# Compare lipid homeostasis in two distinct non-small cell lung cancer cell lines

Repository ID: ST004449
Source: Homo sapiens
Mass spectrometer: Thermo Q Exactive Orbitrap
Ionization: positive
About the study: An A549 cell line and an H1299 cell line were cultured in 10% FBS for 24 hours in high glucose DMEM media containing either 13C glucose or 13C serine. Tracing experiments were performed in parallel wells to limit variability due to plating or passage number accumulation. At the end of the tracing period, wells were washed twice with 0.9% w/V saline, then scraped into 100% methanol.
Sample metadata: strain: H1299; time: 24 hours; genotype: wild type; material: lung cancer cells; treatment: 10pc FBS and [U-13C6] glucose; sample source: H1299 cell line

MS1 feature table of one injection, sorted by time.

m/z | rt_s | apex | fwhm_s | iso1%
886.6327 | 833 | 1.7e6 | 5 | -
889.6432 | 833 | 1.3e6 | 6 | 57
514.2860 | 833 | 3.2e5 | 5 | -
828.6304 | 834 | 5.3e5 | 7 | -
577.5192 | 834 | 5.0e5 | 6 | -
850.7857 | 834 | 3.7e5 | 10 | -
559.5176 | 834 | 3.2e5 | 9 | -
919.8493 | 834 | 1.8e6 | 21 | 71
756.5553 | 834 | 7.0e5 | 7 | 43
778.5673 | 834 | 4.8e5 | 6 | -
984.7670 | 834 | 3.4e5 | 4 | -
769.5946 | 835 | 1.1e6 | 4 | -
749.6878 | 835 | 9.8e5 | 6 | 38
736.5810 | 835 | 9.3e5 | 6 | -
816.5523 | 835 | 7.0e5 | 4 | 50
811.6613 | 835 | 3.6e5 | 4 | -
982.7602 | 835 | 3.2e5 | 6 | -
759.5677 | 835 | 1.3e6 | 6 | -
858.5993 | 835 | 9.6e5 | 9 | 54
829.6736 | 835 | 8.3e5 | 3 | -
596.5666 | 835 | 8.1e5 | 6 | -
754.5370 | 835 | 6.2e5 | 5 | 59
795.6788 | 835 | 5.0e5 | 4 | 42
808.6197 | 835 | 4.6e5 | 12 | -
805.6084 | 835 | 4.1e5 | 7 | -
970.7197 | 835 | 4.1e5 | 7 | 75
804.6052 | 835 | 3.5e5 | 8 | -
591.5351 | 835 | 3.0e5 | 7 | -
1565.2250 | 835 | 2.9e5 | 4 | 101
742.5886 | 835 | 2.7e5 | 5 | -
827.6093 | 835 | 2.4e5 | 5 | -
791.6564 | 836 | 2.4e6 | 8 | 53
738.6245 | 836 | 2.3e6 | 6 | 50
743.6245 | 836 | 1.2e6 | 7 | -
823.5954 | 836 | 1.2e6 | 6 | 53
764.5605 | 836 | 1.0e6 | 8 | 44
806.6073 | 836 | 8.4e5 | 10 | -
802.5974 | 836 | 4.5e5 | 7 | -
809.6206 | 836 | 4.4e5 | 9 | -
849.6218 | 836 | 3.3e5 | 13 | -
761.6167 | 836 | 2.6e5 | 5 | -
1568.2383 | 836 | 2.5e5 | 5 | -
735.5639 | 836 | 1.9e6 | 6 | 28
879.6891 | 836 | 1.3e6 | 7 | 45
757.6343 | 836 | 9.8e5 | 3 | -
861.6093 | 836 | 3.6e5 | 5 | -
742.6197 | 837 | 1.4e6 | 8 | -
873.6692 | 837 | 1.3e6 | 7 | 87
884.6145 | 837 | 6.3e5 | 7 | 79
742.5731 | 837 | 6.2e5 | 8 | 57
751.6143 | 837 | 5.4e5 | 3 | -
597.5699 | 837 | 3.4e5 | 4 | -
811.6328 | 837 | 3.1e5 | 6 | -
782.6280 | 837 | 2.3e6 | 7 | -
713.5802 | 837 | 1.7e6 | 5 | -
715.5871 | 837 | 1.6e6 | 6 | 67
875.6759 | 837 | 1.6e6 | 6 | 81
714.5837 | 837 | 1.5e6 | 6 | -
711.5738 | 837 | 1.3e6 | 5 | -
753.6202 | 837 | 1.2e6 | 4 | -
758.6368 | 837 | 1.0e6 | 3 | -
708.5632 | 837 | 9.3e5 | 4 | -
825.6022 | 837 | 7.3e5 | 6 | 47
833.6632 | 837 | 3.8e5 | 6 | -
561.5244 | 837 | 3.7e5 | 5 | -
752.6163 | 838 | 1.5e6 | 4 | -
558.5141 | 838 | 4.6e5 | 5 | -
754.6233 | 838 | 1.8e6 | 4 | -
712.5768 | 838 | 1.4e6 | 6 | -
710.5700 | 838 | 8.9e5 | 6 | -
709.5659 | 838 | 7.7e5 | 6 | -
719.5995 | 838 | 6.5e5 | 6 | -
580.4960 | 838 | 5.3e5 | 6 | 43
1220.3462 | 838 | 4.9e5 | 4 | 92
766.5736 | 839 | 1.7e6 | 7 | 51
725.5301 | 839 | 6.9e5 | 6 | -
887.6231 | 839 | 5.2e5 | 6 | -
825.6395 | 839 | 4.1e5 | 4 | -
539.4972 | 839 | 3.5e5 | 4 | -
802.5754 | 839 | 2.8e5 | 7 | -
660.5410 | 839 | 2.7e5 | 6 | -
824.6362 | 839 | 2.4e5 | 5 | -
828.6438 | 839 | 9.1e5 | 5 | -
822.6265 | 839 | 2.9e5 | 7 | -
817.5914 | 839 | 2.9e5 | 6 | -
783.5720 | 840 | 1.1e6 | 6 | 34
771.5974 | 840 | 4.2e5 | 3 | -
1279.3543 | 840 | 3.5e5 | 12 | -
859.6698 | 840 | 3.4e5 | 16 | -
851.6313 | 841 | 1.3e6 | 7 | 55
790.5595 | 841 | 7.9e5 | 23 | -
705.6140 | 841 | 5.9e5 | 6 | 52
728.6049 | 841 | 2.6e5 | 4 | -
768.6800 | 841 | 1.6e6 | 6 | -
572.4886 | 841 | 6.5e5 | 5 | 39
605.3156 | 841 | 4.0e5 | 5 | -
888.6269 | 841 | 2.4e5 | 6 | -
758.5689 | 842 | 2.1e6 | 7 | -
776.7066 | 842 | 5.0e5 | 5 | -
777.7096 | 842 | 4.6e5 | 6 | 40
588.4107 | 842 | 2.6e5 | 4 | 71
813.6590 | 842 | 1.3e6 | 7 | -
853.6435 | 842 | 7.6e5 | 16 | -
1278.3546 | 842 | 6.3e5 | 6 | -
773.6966 | 843 | 1.5e6 | 5 | 57
814.6625 | 843 | 1.1e6 | 7 | -
811.6535 | 843 | 1.1e6 | 6 | -
810.6501 | 843 | 9.5e5 | 7 | -
1108.7728 | 843 | 7.5e5 | 6 | 72
858.6667 | 843 | 5.1e5 | 10 | -
870.6007 | 843 | 4.1e5 | 7 | 64
819.6794 | 843 | 3.9e5 | 8 | 52
778.5962 | 843 | 3.6e5 | 3 | -
685.4357 | 843 | 2.5e6 | 6 | -
798.5409 | 843 | 1.5e6 | 5 | 55
815.6656 | 843 | 1.1e6 | 7 | 66
732.5905 | 843 | 1.0e6 | 6 | 50
607.3916 | 843 | 7.1e5 | 6 | 49
1175.8151 | 843 | 6.2e5 | 7 | 74
780.6032 | 843 | 6.0e5 | 4 | 51
629.5509 | 843 | 4.0e5 | 4 | -
1276.3550 | 843 | 3.9e5 | 12 | 125
696.6497 | 843 | 3.6e5 | 7 | -
958.7197 | 843 | 2.5e5 | 4 | 61
912.6483 | 844 | 7.4e5 | 9 | 57
915.6582 | 844 | 7.3e5 | 11 | -
1342.9287 | 844 | 7.3e5 | 5 | 112
801.5569 | 844 | 4.5e5 | 12 | 42
704.5611 | 844 | 4.2e5 | 3 | -
919.6719 | 844 | 3.7e5 | 6 | -
918.6680 | 844 | 3.7e5 | 6 | -
806.5702 | 844 | 2.9e5 | 17 | 70
1116.9794 | 844 | 2.4e5 | 15 | -
827.6671 | 844 | 2.1e6 | 7 | 67
566.5507 | 844 | 7.3e5 | 5 | -
775.5865 | 844 | 6.1e5 | 5 | -
721.5072 | 844 | 5.7e5 | 6 | -
785.5890 | 844 | 5.6e5 | 7 | -
790.5760 | 844 | 3.9e5 | 7 | -
872.7708 | 844 | 2.8e5 | 18 | -
731.5693 | 845 | 1.6e6 | 6 | 42
548.5402 | 845 | 1.2e6 | 5 | 45
686.4391 | 845 | 1.0e6 | 6 | 28
793.5903 | 845 | 2.8e5 | 6 | -
822.6498 | 845 | 2.0e6 | 7 | -
720.5544 | 846 | 1.8e6 | 6 | -
1152.8503 | 846 | 1.6e6 | 6 | 53
1156.8624 | 846 | 1.2e6 | 5 | 44
798.6237 | 846 | 8.0e5 | 8 | -
916.6620 | 846 | 6.6e5 | 8 | -
917.6653 | 846 | 6.2e5 | 10 | -
740.5596 | 846 | 6.2e5 | 7 | 59
1116.7773 | 846 | 6.0e5 | 5 | 64
810.6692 | 846 | 5.6e5 | 6 | -
1140.8092 | 846 | 5.3e5 | 5 | 48
816.5521 | 846 | 4.5e5 | 6 | -
805.6505 | 846 | 4.2e5 | 5 | 80
1160.8757 | 846 | 4.1e5 | 5 | 57
630.6186 | 846 | 4.0e5 | 6 | 56
1151.8462 | 846 | 3.8e5 | 5 | -
648.6288 | 846 | 3.8e5 | 6 | -
567.5545 | 846 | 3.5e5 | 6 | -
1150.8422 | 846 | 3.2e5 | 6 | -
741.6030 | 846 | 2.5e5 | 5 | -
800.6336 | 846 | 9.3e5 | 3 | -
1156.7711 | 846 | 8.7e5 | 6 | 54
1146.8294 | 846 | 6.9e5 | 6 | 66
791.5639 | 846 | 4.6e5 | 21 | -
571.5530 | 846 | 2.8e5 | 4 | -
624.2364 | 847 | 1.0e6 | 5 | 50
807.6585 | 847 | 8.0e5 | 6 | -
722.5107 | 847 | 3.1e5 | 6 | -
782.5696 | 847 | 1.9e6 | 6 | 59
888.6482 | 847 | 1.1e6 | 8 | -
721.5583 | 847 | 8.4e5 | 4 | 27
734.6059 | 847 | 8.0e5 | 6 | 36
860.6703 | 847 | 3.0e5 | 18 | -
572.5564 | 847 | 2.8e5 | 3 | -
579.5800 | 847 | 2.7e5 | 4 | -
543.5393 | 847 | 2.7e5 | 5 | -
1168.9040 | 847 | 2.7e5 | 3 | -
847.6255 | 848 | 7.4e5 | 12 | 82
611.5399 | 848 | 5.2e5 | 4 | 48
798.7471 | 848 | 4.9e5 | 16 | 48
577.5733 | 848 | 2.6e5 | 3 | -
891.6582 | 848 | 9.8e5 | 7 | 77
890.6550 | 848 | 8.7e5 | 8 | -
546.5493 | 848 | 4.3e5 | 5 | -
534.5091 | 848 | 3.7e5 | 6 | -
573.5596 | 848 | 2.9e5 | 3 | -
532.5024 | 848 | 2.9e5 | 5 | -
942.6773 | 848 | 2.5e5 | 6 | -
569.5462 | 848 | 2.4e5 | 5 | -
824.6168 | 849 | 2.0e6 | 6 | 51
800.5569 | 849 | 9.7e5 | 6 | -
784.5803 | 849 | 7.2e5 | 7 | -
802.5764 | 849 | 5.4e5 | 6 | -
558.5092 | 849 | 5.1e5 | 6 | -
544.5426 | 849 | 4.8e5 | 5 | -
842.6050 | 849 | 4.3e5 | 4 | -
